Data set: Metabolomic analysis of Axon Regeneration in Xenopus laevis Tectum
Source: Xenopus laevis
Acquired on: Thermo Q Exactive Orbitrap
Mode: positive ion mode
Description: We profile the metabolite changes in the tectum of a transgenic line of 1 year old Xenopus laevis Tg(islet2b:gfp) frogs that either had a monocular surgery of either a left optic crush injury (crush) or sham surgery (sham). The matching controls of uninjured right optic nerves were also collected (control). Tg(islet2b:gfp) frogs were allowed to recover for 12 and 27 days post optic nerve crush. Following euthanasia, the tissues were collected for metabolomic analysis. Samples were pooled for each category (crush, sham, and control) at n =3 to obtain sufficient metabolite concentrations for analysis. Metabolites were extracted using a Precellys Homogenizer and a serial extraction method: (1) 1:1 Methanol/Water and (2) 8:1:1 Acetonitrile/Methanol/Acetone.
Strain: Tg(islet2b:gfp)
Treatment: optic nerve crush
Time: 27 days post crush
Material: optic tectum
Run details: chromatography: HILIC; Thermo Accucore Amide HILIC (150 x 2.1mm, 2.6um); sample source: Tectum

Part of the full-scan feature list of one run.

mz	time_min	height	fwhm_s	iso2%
239.148	2.05	2.6e5	4	-
75.100	2.05	2.5e5	4	-
478.291	2.05	2.5e5	4	31
81.045	2.05	2.5e5	3	-
100.112	2.05	2.4e5	4	-
409.181	2.05	2.4e5	4	-
69.045	2.05	2.3e5	4	-
348.324	2.05	2.3e5	4	-
277.113	2.05	2.3e5	4	-
95.060	2.05	2.3e5	4	-
118.122	2.05	2.3e5	4	-
270.278	2.05	2.2e5	4	-
123.079	2.05	2.1e5	4	-
421.315	2.05	2.1e5	4	-
215.124	2.05	2.1e5	4	-
393.284	2.05	2.1e5	4	-
453.207	2.05	2.0e5	4	-
130.159	2.05	2.0e5	4	-
313.320	2.05	1.9e5	4	-
153.138	2.05	1.9e5	4	-
182.190	2.05	1.9e5	4	-
242.283	2.05	1.9e5	4	-
111.092	2.05	1.9e5	4	-
462.347	2.05	1.9e5	4	-
493.311	2.05	1.8e5	4	-
87.100	2.05	1.8e5	4	-
597.337	2.05	1.7e5	4	-
132.003	2.05	1.7e5	3	-
553.311	2.05	1.7e5	4	-
233.077	2.05	1.6e5	4	-
497.233	2.05	1.6e5	4	-
173.078	2.05	1.6e5	5	-
460.267	2.05	1.6e5	4	-
220.089	2.05	1.6e5	5	-
541.259	2.05	1.5e5	4	-
366.290	2.05	1.5e5	4	-
285.289	2.05	1.5e5	4	-
631.298	2.05	1.5e5	5	-
587.272	2.05	1.5e5	5	-
308.242	2.05	1.5e5	4	-
